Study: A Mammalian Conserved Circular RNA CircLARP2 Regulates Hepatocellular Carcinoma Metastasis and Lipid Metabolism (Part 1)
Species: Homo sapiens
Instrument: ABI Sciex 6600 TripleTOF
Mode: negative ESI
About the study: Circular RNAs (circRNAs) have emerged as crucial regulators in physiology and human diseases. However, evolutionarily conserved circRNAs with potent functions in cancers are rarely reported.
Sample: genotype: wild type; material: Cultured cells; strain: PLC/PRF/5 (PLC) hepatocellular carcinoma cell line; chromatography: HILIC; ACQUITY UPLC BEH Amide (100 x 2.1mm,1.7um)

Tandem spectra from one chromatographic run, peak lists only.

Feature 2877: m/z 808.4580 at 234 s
ProductMz = 153.001 279.229 315.041 345.139 552.196 595.272 595.300 737.383 749.366
height = 0.67 0.33 0.33 0.33 0.33 0.67 0.33 0.33 1.00

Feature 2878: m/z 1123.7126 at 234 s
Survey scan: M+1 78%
ProductMz = 595.272 716.392 749.366 808.438 808.482 808.518 809.453 1060.318 1063.422 1063.665 1064.669
height = 0.05 0.05 0.10 0.55 0.19 0.05 0.05 0.05 0.05 1.00 0.10

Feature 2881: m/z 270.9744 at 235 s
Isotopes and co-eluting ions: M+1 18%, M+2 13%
ProductMz = 43.000 74.021 87.055 92.931 94.928 115.016 115.049 121.024 125.033 136.944 143.049 154.948 180.941 252.967
height = 0.20 0.20 0.40 0.20 0.40 0.20 0.20 0.20 0.40 0.20 1.00 0.40 0.60 0.60

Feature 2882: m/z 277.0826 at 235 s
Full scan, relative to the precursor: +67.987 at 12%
ProductMz = 46.993 47.001 89.025 113.075 115.021 115.043 143.042 148.036 148.050 155.085 157.030 161.072 184.970 187.040
height = 0.08 0.15 0.23 0.31 0.31 0.08 0.15 0.08 0.08 0.08 0.08 0.08 0.08 1.00

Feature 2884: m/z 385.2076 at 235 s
ProductMz = 59.015 74.027 154.948 198.984 228.174 252.963 299.211 299.220
height = 0.50 0.50 1.00 0.50 1.00 0.50 1.00 0.50

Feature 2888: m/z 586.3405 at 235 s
ProductMz = 152.990 435.234 436.251 522.281 542.315 586.334
height = 0.34 1.00 0.06 0.12 0.06 0.09

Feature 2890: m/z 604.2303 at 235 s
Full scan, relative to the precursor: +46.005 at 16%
ProductMz = 152.999 315.036 435.257 544.273 546.268 599.307 600.309
height = 0.14 0.07 0.07 0.11 0.07 1.00 0.07

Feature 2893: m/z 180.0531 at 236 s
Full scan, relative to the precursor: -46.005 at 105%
ProductMz = 89.029 90.027
height = 1.00 0.33

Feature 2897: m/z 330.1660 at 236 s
ProductMz = 58.030 87.052 92.929 94.919 114.025 130.085 143.111 148.988 154.000 154.950 155.048 180.050 187.109 200.137
height = 0.50 0.50 0.50 0.50 1.00 1.00 0.50 0.50 0.50 1.00 0.50 0.50 0.50 1.00

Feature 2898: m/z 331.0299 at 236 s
ProductMz = 89.022 115.022 174.994 178.968 178.990 193.008 196.999 201.118 217.040 222.991 258.911 258.929
height = 0.33 1.00 0.67 0.33 0.67 1.00 0.67 0.33 0.67 1.00 1.00 0.33

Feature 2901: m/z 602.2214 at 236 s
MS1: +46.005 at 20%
ProductMz = 152.989 152.996 281.252 315.046 544.241 544.257 597.297 598.300 598.321 602.225
height = 0.09 0.12 0.09 0.12 0.06 0.12 1.00 0.06 0.06 0.21

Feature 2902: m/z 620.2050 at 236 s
ProductMz = 131.023 152.997 210.950 305.252 313.942 315.023 544.264 546.268 546.285 588.381 597.290 602.190 602.225 620.212
height = 0.25 0.25 0.25 0.75 0.25 0.25 0.50 0.50 0.75 0.25 1.00 0.25 0.50 0.50

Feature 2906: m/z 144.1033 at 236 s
ProductMz = 61.987
height = 1.00

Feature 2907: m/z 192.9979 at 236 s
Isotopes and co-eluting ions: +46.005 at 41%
ProductMz = 73.030 76.966 89.022 158.843
height = 1.00 1.00 1.00 1.00

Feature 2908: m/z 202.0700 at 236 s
ProductMz = 41.998 43.000 59.016 61.986 74.027 90.022 96.040 115.015 116.022 118.052 160.096 164.831 166.838
height = 0.11 0.11 0.06 0.06 1.00 0.06 0.06 0.06 0.17 0.31 0.06 0.23 0.06

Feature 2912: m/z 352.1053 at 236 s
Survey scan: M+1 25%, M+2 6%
ProductMz = 111.029 165.037 180.056 193.064 193.076 309.103
height = 0.17 0.17 0.34 0.34 0.17 1.00

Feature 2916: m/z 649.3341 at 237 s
ProductMz = 153.001 315.038 333.292 409.208 433.234 469.254 520.257 649.331
height = 0.05 0.05 0.11 0.05 0.16 0.05 0.05 1.00

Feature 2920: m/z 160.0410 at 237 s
ProductMz = 116.924 117.926
height = 1.00 1.00

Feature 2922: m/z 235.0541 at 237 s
ProductMz = 74.021 113.075 115.019
height = 1.00 0.50 1.00

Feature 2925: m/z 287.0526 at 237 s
ProductMz = 61.986 74.027 92.923 111.029 115.021 118.052 132.019 137.042 158.997
height = 0.20 0.20 0.20 1.00 0.80 0.60 0.20 0.40 0.20

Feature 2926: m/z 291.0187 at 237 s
ProductMz = 43.000 72.045 74.025 98.059 113.078 115.018 155.080 155.094 156.940 167.074 187.069 199.014 199.069
height = 0.33 0.33 0.33 0.33 1.00 0.67 0.33 0.33 0.33 0.33 1.00 0.67 0.33

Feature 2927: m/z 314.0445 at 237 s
ProductMz = 111.037 137.050 149.040 149.053 160.917 165.042 180.048 187.073 211.081 223.955 254.075 254.088
height = 0.15 0.59 0.15 0.30 0.15 0.44 1.00 0.15 0.15 0.15 0.15 0.15

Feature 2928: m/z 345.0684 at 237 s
ProductMz = 59.015 104.041 111.035 155.078 210.100
height = 0.50 0.50 0.50 1.00 0.50

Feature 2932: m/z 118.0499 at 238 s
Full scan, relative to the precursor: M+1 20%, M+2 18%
ProductMz = 100.921
height = 1.00

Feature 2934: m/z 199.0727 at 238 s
ProductMz = 42.999 74.029 99.929 113.079 161.841 162.840 164.842
height = 0.33 0.67 0.67 0.33 0.33 1.00 0.67

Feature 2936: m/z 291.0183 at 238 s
ProductMz = 61.988 72.045 89.026 98.057 113.069 123.089 129.102 137.076 143.044 150.052 156.942 187.073 199.069 219.009
height = 0.33 0.33 0.67 0.33 0.67 0.33 0.33 0.33 0.33 0.33 0.33 1.00 1.00 0.33

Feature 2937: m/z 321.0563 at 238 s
ProductMz = 41.999 61.988 74.027 100.002 113.069 123.053 173.055 192.048 236.082
height = 0.11 0.11 0.11 0.11 0.11 0.11 0.11 1.00 0.21

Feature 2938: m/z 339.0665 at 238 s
ProductMz = 59.017 61.986 71.010 111.029 126.974 137.048 149.041 150.064 159.047 162.835 166.075 177.057 180.050 192.047
height = 0.67 0.33 0.33 0.67 0.33 1.00 0.33 0.33 0.33 0.33 0.67 1.00 1.00 0.67

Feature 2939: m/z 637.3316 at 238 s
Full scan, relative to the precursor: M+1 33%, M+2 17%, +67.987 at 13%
ProductMz = 111.024 152.999 180.050 241.006 315.043 457.260 637.325
height = 0.12 0.12 0.12 0.12 0.12 0.24 1.00

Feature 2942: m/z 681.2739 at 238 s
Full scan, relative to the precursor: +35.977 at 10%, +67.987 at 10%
ProductMz = 241.006 315.048 321.264 556.984 569.254 599.276 599.307 621.287 623.306 645.295 647.278 647.328 647.357 681.274
height = 0.12 0.12 0.12 0.12 0.12 0.12 0.25 0.62 1.00 0.37 0.25 0.66 0.25 0.62

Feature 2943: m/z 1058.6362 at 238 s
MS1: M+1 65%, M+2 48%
ProductMz = 621.276 623.309 647.296 647.324 681.263 1058.626
height = 0.06 0.17 0.06 0.06 0.11 1.00

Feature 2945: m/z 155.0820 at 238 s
ProductMz = 42.001 59.016 76.970 111.024
height = 0.35 1.00 0.17 0.17

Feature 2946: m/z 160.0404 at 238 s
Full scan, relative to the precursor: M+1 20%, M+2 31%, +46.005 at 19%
ProductMz = 116.922
height = 1.00

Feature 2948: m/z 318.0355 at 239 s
ProductMz = 61.990 72.046 74.021 74.036 80.920 91.027 98.064 99.050 111.055 113.076 115.016 115.022 192.051 199.069
height = 0.80 0.20 0.40 0.20 0.20 0.20 0.20 0.20 0.20 1.00 0.40 0.60 0.40 0.40

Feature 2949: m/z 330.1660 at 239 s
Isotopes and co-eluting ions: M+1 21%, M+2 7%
ProductMz = 42.004 61.986 73.036 74.025 91.025 114.012 115.022 116.027 130.085 143.115 166.078 187.106 199.073 214.152
height = 0.67 0.33 0.33 0.33 0.33 0.33 0.67 0.33 1.00 0.33 0.33 0.67 0.67 0.67

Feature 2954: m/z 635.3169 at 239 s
ProductMz = 152.992 241.008 307.251 315.054 621.298 623.317 624.313 635.308
height = 0.05 0.05 0.08 0.08 0.23 1.00 0.11 0.36

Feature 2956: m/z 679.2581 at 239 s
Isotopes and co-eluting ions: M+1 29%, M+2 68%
ProductMz = 152.997 315.044 315.059 327.236 463.226 555.980 555.997 619.268 621.315 623.317 635.294 643.302 643.320 644.275
height = 0.17 0.17 0.17 0.09 0.09 0.26 0.17 0.26 1.00 0.26 0.17 0.68 0.26 0.17

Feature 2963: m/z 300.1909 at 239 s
ProductMz = 61.987 110.057 115.022 130.087 139.092 152.072 185.166 186.058 192.058 199.182 209.164 214.154 217.844 256.198
height = 0.67 0.33 0.67 0.67 0.33 0.33 0.33 0.33 1.00 0.33 0.33 0.67 0.33 0.67

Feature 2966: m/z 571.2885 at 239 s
ProductMz = 152.990 241.008 315.039 315.054 527.332 571.282
height = 0.32 0.21 0.11 0.11 0.11 1.00

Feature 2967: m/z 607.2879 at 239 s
ProductMz = 145.059 152.997 171.009 241.006 291.225 315.049 427.236 535.261 541.266 544.244 571.204 571.265 571.339 572.303
height = 0.33 0.67 0.33 0.33 1.00 1.00 0.67 0.33 0.33 0.33 0.33 1.00 0.33 0.33

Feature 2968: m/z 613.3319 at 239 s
ProductMz = 152.990 241.008 291.232 297.277 315.039 433.269 571.288 607.273 608.275 613.327
height = 0.03 0.03 0.03 0.10 0.06 0.06 0.06 0.10 0.03 1.00

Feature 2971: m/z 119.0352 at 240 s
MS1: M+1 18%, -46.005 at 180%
ProductMz = 59.015
height = 1.00

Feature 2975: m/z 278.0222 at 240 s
ProductMz = 61.988 84.046 89.009 89.022 91.025 115.020 119.049 157.032 187.040 188.037 220.057
height = 0.12 0.12 0.12 0.06 1.00 0.18 0.06 0.12 0.12 0.06 0.06

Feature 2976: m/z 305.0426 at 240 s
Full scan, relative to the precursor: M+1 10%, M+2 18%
ProductMz = 61.991 89.008 91.022 220.073
height = 0.34 0.15 1.00 0.10

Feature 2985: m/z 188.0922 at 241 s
ProductMz = 42.000 42.999 58.029 115.018 116.028
height = 0.67 0.33 0.33 0.33 1.00

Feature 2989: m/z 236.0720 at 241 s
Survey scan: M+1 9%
ProductMz = 41.017 46.996 92.027 95.026 114.056 119.035 122.039 147.028 150.033 162.045 174.043 190.041 191.045 192.051
height = 0.07 0.21 0.07 0.10 0.07 0.29 0.49 0.83 0.10 0.32 0.10 0.15 0.12 1.00

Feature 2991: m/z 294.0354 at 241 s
ProductMz = 46.996 61.988 74.024 91.023 98.023 110.030 122.034 147.029 162.047 192.057 236.078
height = 0.05 0.05 0.05 0.09 0.05 0.05 0.05 0.09 0.05 1.00 0.14

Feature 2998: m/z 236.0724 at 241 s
ProductMz = 41.998 46.996 92.027 95.024 114.057 119.038 120.018 122.039 147.034 150.033 162.042 190.039 191.045 192.054
height = 0.06 0.31 0.08 0.10 0.10 0.39 0.17 0.41 1.00 0.10 0.52 0.23 0.15 0.84

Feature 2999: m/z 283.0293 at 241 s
ProductMz = 43.002 59.009 61.991 71.010 89.009 91.022 119.034 120.975 147.033 147.043 151.024 162.045 190.035 192.051
height = 0.04 0.04 1.00 0.09 0.04 0.21 0.09 0.17 0.21 0.09 0.09 0.09 0.13 0.17

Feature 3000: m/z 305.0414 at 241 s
ProductMz = 61.988 84.046 89.009 89.025 91.023 100.006 185.053
height = 0.48 0.06 0.06 0.06 1.00 0.06 0.06

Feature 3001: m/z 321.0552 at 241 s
ProductMz = 61.994 91.022 162.049 192.049 236.078
height = 0.09 0.12 0.06 1.00 0.09

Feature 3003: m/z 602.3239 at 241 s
ProductMz = 152.996 240.997 241.023 242.004 243.017 279.227 284.248 284.265 315.051 317.047 534.286 595.276 596.285 602.318
height = 0.08 0.04 0.04 0.04 0.04 0.12 0.04 0.08 0.04 0.04 0.08 0.54 0.08 1.00

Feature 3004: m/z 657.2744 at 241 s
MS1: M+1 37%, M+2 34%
ProductMz = 595.283 597.294 599.315 602.322
height = 0.10 0.10 1.00 0.10

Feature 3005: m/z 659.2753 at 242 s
ProductMz = 283.261 597.321 599.308 600.299 600.344 601.325 601.349 657.273 659.274
height = 0.11 0.07 1.00 0.07 0.07 0.21 0.07 0.37 0.15

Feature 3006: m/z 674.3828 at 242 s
ProductMz = 597.325 598.283 599.318 600.282 600.326 600.337 601.322 657.280 659.237 659.263 674.386
height = 0.08 0.08 1.00 0.08 0.24 0.16 0.16 0.16 0.08 0.08 0.88

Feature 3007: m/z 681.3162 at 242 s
ProductMz = 152.992 315.064 419.258 597.287 599.318 600.323 621.270 621.312 623.306 623.327 674.368 674.397 681.322
height = 0.06 0.06 0.13 0.19 1.00 0.13 0.06 0.13 0.06 0.06 0.19 0.06 0.06

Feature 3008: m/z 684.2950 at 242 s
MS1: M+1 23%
ProductMz = 152.996 315.041 419.246 597.283 597.325 597.421 599.249 599.308 600.309 602.335 648.323 674.393 681.341 681.396
height = 0.08 0.04 0.08 0.08 0.08 0.04 0.04 1.00 0.08 0.04 0.08 0.08 0.04 0.04

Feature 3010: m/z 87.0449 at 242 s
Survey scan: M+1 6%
ProductMz = 41.006
height = 1.00

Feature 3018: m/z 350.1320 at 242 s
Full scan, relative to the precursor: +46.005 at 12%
ProductMz = 130.065 147.046 154.061 265.148 296.130
height = 1.00 1.00 1.00 1.00 1.00

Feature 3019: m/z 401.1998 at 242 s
ProductMz = 61.983 115.053 154.054 164.069 228.165 357.183 357.202 371.172
height = 0.50 1.00 0.50 0.50 0.50 0.50 0.50 0.50

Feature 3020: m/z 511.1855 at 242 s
ProductMz = 229.083 424.166 451.127 451.151 481.185
height = 0.50 0.50 0.50 0.50 1.00

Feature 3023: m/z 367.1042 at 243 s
ProductMz = 71.013 113.028 115.021 125.025 157.028 187.048 277.069 282.930
height = 0.25 1.00 1.00 0.25 0.25 0.75 0.75 0.25

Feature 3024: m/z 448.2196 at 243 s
ProductMz = 74.025 114.023 130.057 227.110 358.076
height = 1.00 1.00 1.00 1.00 1.00

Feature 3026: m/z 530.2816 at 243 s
ProductMz = 186.088 227.106 456.215 456.257 468.232 486.241 486.262 500.268 530.279
height = 0.33 0.33 0.33 0.67 0.67 1.00 0.67 0.67 0.67

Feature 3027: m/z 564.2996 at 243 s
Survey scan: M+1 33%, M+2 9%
ProductMz = 174.084 258.109 406.238 534.289 535.290 546.295 546.325 564.301
height = 0.07 0.10 0.07 1.00 0.10 0.17 0.07 0.65

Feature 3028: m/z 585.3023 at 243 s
ProductMz = 152.990 241.006 258.109 269.245 315.044 405.230 405.253 534.257 534.292 546.289 564.304 564.327 585.298
height = 0.05 0.07 0.02 0.07 0.05 0.04 0.04 0.04 0.09 0.02 0.09 0.04 1.00

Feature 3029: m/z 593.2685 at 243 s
ProductMz = 152.994 241.004 269.243 269.254 277.212 315.056 405.236 405.250 413.203 546.289 564.284 585.264 585.301 593.266
height = 0.20 0.13 0.13 0.20 0.07 0.13 0.13 0.07 0.13 0.13 0.13 0.13 1.00 0.45

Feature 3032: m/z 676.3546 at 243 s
ProductMz = 417.255 597.301 598.290 619.268 640.365 655.243 655.268
height = 0.06 1.00 0.13 0.06 0.16 0.06 0.10

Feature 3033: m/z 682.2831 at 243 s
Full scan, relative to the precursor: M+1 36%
ProductMz = 60.993 153.008 417.232 595.252 597.294 598.318 599.308 600.313 640.376
height = 0.07 0.07 0.07 0.07 1.00 0.15 0.07 0.22 0.22

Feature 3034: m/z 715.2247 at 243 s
ProductMz = 315.041 597.304 599.315 599.329 600.320 682.276 697.363
height = 0.17 1.00 0.52 0.35 0.35 0.17 0.17

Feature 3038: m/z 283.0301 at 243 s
ProductMz = 61.990
height = 1.00

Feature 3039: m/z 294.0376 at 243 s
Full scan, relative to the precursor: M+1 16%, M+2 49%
ProductMz = 61.988 122.033 147.033 150.024 162.045 192.049 236.071 236.080
height = 0.19 0.05 0.15 0.05 0.10 1.00 0.10 0.05

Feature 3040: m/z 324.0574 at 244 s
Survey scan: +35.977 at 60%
ProductMz = 71.014 118.972 138.980 162.989 190.037 192.043 237.059 252.074 278.057
height = 0.50 0.50 0.50 1.00 0.50 1.00 0.50 0.50 0.50

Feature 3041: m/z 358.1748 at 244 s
ProductMz = 59.016 61.985 94.924 107.019 190.073 285.988
height = 0.25 0.50 0.50 0.25 1.00 0.25

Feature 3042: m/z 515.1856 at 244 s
ProductMz = 61.990 113.033 152.994 199.131 244.105 315.044 321.942 479.153 479.171 515.190
height = 0.14 0.14 0.28 0.42 0.14 0.14 0.14 0.14 0.14 1.00

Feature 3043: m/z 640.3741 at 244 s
ProductMz = 356.188 515.174 566.322 583.283 583.314 640.379
height = 0.14 0.14 0.27 0.27 0.14 1.00

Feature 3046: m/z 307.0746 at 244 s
ProductMz = 61.987 85.006 89.025 94.925 115.019 145.032 157.032 205.051
height = 0.50 0.50 1.00 0.50 1.00 1.00 0.50 0.50

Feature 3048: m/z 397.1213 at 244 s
ProductMz = 59.010 59.017 74.024 92.926 94.926 113.072 119.948 176.008 176.034 187.042 236.069 277.081 367.095
height = 0.50 0.50 0.50 0.50 0.50 0.50 0.50 1.00 0.50 1.00 0.50 0.50 0.50

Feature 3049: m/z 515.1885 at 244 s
ProductMz = 152.987 199.139 203.084 240.995 311.145 315.034 340.932 353.126 372.882 515.190
height = 0.20 0.40 0.20 0.20 0.40 0.20 0.20 0.20 0.20 1.00

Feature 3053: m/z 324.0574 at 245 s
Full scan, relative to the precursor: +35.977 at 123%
ProductMz = 59.014 89.022 118.982 138.983 162.993
height = 0.50 0.50 0.50 0.50 1.00

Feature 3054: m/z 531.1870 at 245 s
ProductMz = 291.105 487.264
height = 1.00 1.00

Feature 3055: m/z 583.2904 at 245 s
ProductMz = 92.925 152.997 241.013 267.220 315.046 383.897 531.176
height = 0.33 0.67 1.00 0.33 0.33 0.33 0.33

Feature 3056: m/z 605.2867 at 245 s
ProductMz = 241.008 261.125 285.161 516.233 545.228 575.258 583.263 583.290 583.334 587.271
height = 0.33 0.33 0.33 0.33 0.33 0.67 0.67 1.00 0.67 0.33

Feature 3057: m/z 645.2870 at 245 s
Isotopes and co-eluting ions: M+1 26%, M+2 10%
ProductMz = 152.997 171.099 187.094 199.125 241.010 259.024 315.046 323.088 487.168 503.135 503.163 515.183 531.163 571.275
height = 0.37 0.29 0.22 0.15 1.00 0.29 0.66 0.22 0.47 0.64 0.29 0.29 0.22 0.37

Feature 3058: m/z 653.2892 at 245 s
ProductMz = 92.930 152.992 171.105 187.098 315.051 323.075 325.129 406.989 473.131 487.149 487.168 503.129 515.196 571.285
height = 0.10 0.10 0.10 0.19 0.19 0.10 0.10 0.10 0.10 0.19 0.19 0.10 0.19 1.00

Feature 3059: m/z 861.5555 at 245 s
ProductMz = 92.929 571.278 572.249 799.919 825.705
height = 0.33 1.00 0.33 0.33 0.33

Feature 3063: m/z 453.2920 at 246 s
ProductMz = 92.929 114.997 176.038 337.268
height = 0.50 0.50 0.50 1.00

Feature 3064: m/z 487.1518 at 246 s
ProductMz = 152.994 171.108 224.031 241.008 247.060 258.055 315.041 326.050 348.104 350.104 449.160
height = 0.25 1.00 0.25 0.25 0.25 0.25 0.25 0.25 0.25 0.50 0.25

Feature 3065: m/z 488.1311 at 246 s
ProductMz = 172.104 236.086 330.096 458.237
height = 1.00 1.00 1.00 1.00

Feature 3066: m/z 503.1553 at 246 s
ProductMz = 187.094 323.075 382.291 488.244
height = 1.00 0.50 0.50 0.50

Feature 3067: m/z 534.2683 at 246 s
ProductMz = 143.048 280.259 289.001 358.238
height = 0.47 0.31 0.16 1.00
